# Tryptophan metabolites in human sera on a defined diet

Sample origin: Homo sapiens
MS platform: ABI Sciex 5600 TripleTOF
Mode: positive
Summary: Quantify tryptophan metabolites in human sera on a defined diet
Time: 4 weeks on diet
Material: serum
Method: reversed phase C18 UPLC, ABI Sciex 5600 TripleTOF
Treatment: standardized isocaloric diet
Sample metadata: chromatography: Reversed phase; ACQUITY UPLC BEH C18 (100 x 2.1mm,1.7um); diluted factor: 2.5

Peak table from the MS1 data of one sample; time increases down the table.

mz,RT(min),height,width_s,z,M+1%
209.177,8.36,1.6e2,16,-,-
141.002,8.36,1.4e2,64,-,-
465.504,8.36,1.4e2,14,-,-
308.223,8.36,8.9e1,18,-,-
188.076,8.36,8.4e1,18,-,-
135.057,8.36,6.6e1,25,-,-
101.068,8.36,6.4e1,32,-,-
223.091,8.36,6.1e1,18,-,-
256.220,8.40,5.9e2,14,-,-
220.137,8.40,3.5e2,53,-,-
191.127,8.40,2.9e2,14,-,-
221.179,8.40,2.2e2,21,-,-
296.220,8.40,1.7e2,11,-,-
252.189,8.40,1.7e2,14,-,-
223.120,8.40,1.6e2,44,-,-
181.104,8.40,1.4e2,25,-,-
244.221,8.40,1.3e2,7,-,-
170.136,8.40,1.2e2,21,-,-
193.106,8.40,1.2e2,21,-,-
258.917,8.40,1.1e2,25,-,-
233.104,8.40,9.9e1,18,-,-
239.265,8.40,9.5e1,94,-,-
279.156,8.40,9.4e1,14,-,-
200.095,8.40,8.9e1,21,-,-
318.266,8.40,8.7e1,16,-,-
237.176,8.40,8.6e1,14,-,-
125.998,8.40,7.4e1,23,-,-
148.108,8.40,5.5e1,32,-,-
129.985,8.40,5.3e1,16,-,-
335.167,8.43,6.5e2,21,1,19
449.327,8.43,4.2e2,21,-,-
121.039,8.43,3.0e2,7,-,-
236.195,8.43,2.3e2,115,-,-
139.053,8.43,2.0e2,16,-,-
371.361,8.43,1.7e2,16,-,-
413.321,8.43,1.3e2,21,-,-
233.142,8.43,1.0e2,23,-,-
384.345,8.43,8.5e1,23,-,-
116.985,8.43,8.3e1,28,-,-
184.905,8.43,7.0e1,30,-,-
104.079,8.43,6.6e1,16,-,-
251.154,8.51,6.1e2,18,-,-
284.218,8.51,2.4e2,9,-,-
199.155,8.51,1.5e2,21,-,-
305.193,8.51,1.2e2,18,-,-
218.954,8.51,1.0e2,25,-,-
135.959,8.51,7.2e1,51,-,-
346.113,8.55,3.1e2,16,-,-
109.075,8.55,7.6e1,21,-,-
115.086,8.55,7.5e1,16,-,-
210.136,8.59,1.5e2,11,-,-
127.052,8.59,1.3e2,39,-,-
199.117,8.59,9.2e1,18,-,-
110.018,8.59,8.7e1,30,-,-
225.282,8.59,7.3e1,23,-,-
273.201,8.63,9.9e2,21,-,-
341.135,8.63,9.5e2,28,1,22
143.119,8.63,6.2e2,14,-,-
193.143,8.63,5.2e2,9,-,-
314.204,8.63,4.9e2,12,-,-
271.147,8.63,2.9e2,14,-,-
344.142,8.63,2.5e2,16,-,-
336.084,8.63,2.4e2,16,-,-
293.249,8.63,2.3e2,16,-,-
375.281,8.63,2.3e2,18,-,-
339.139,8.63,2.0e2,16,-,-
238.172,8.63,1.8e2,18,-,-
175.130,8.63,1.8e2,16,-,-
257.166,8.63,1.8e2,48,-,-
355.153,8.63,1.7e2,18,-,-
167.124,8.63,1.7e2,39,-,-
87.949,8.63,1.4e2,28,-,-
171.163,8.63,1.1e2,16,-,-
215.082,8.66,8.9e2,14,-,-
107.094,8.66,7.9e2,7,-,-
305.106,8.66,7.5e2,14,1,32
135.093,8.66,6.8e2,11,-,-
229.445,8.66,2.4e2,16,-,-
299.111,8.66,1.7e2,16,-,-
287.144,8.66,1.7e2,16,-,-
79.060,8.66,1.7e2,14,-,-
234.116,8.66,1.4e2,21,-,-
67.058,8.66,7.9e1,21,-,-
234.173,8.70,7.9e2,9,-,-
212.187,8.70,6.9e2,11,-,-
195.158,8.70,2.7e2,9,-,-
156.118,8.70,6.2e1,14,-,-
139.125,8.74,9.4e2,9,-,-
155.122,8.74,5.8e2,9,-,-
195.121,8.74,5.5e2,14,-,-
163.130,8.74,1.6e2,18,-,-
186.169,8.74,1.5e2,41,-,-
158.134,8.74,7.5e1,32,-,-
186.241,8.74,6.8e1,18,-,-
244.218,8.78,2.8e2,9,-,-
223.120,8.78,1.5e2,11,-,-
282.201,8.78,1.5e2,16,-,-
188.075,8.78,1.2e2,21,-,-
183.097,8.78,1.1e2,14,-,-
253.171,8.82,5.2e2,9,-,-
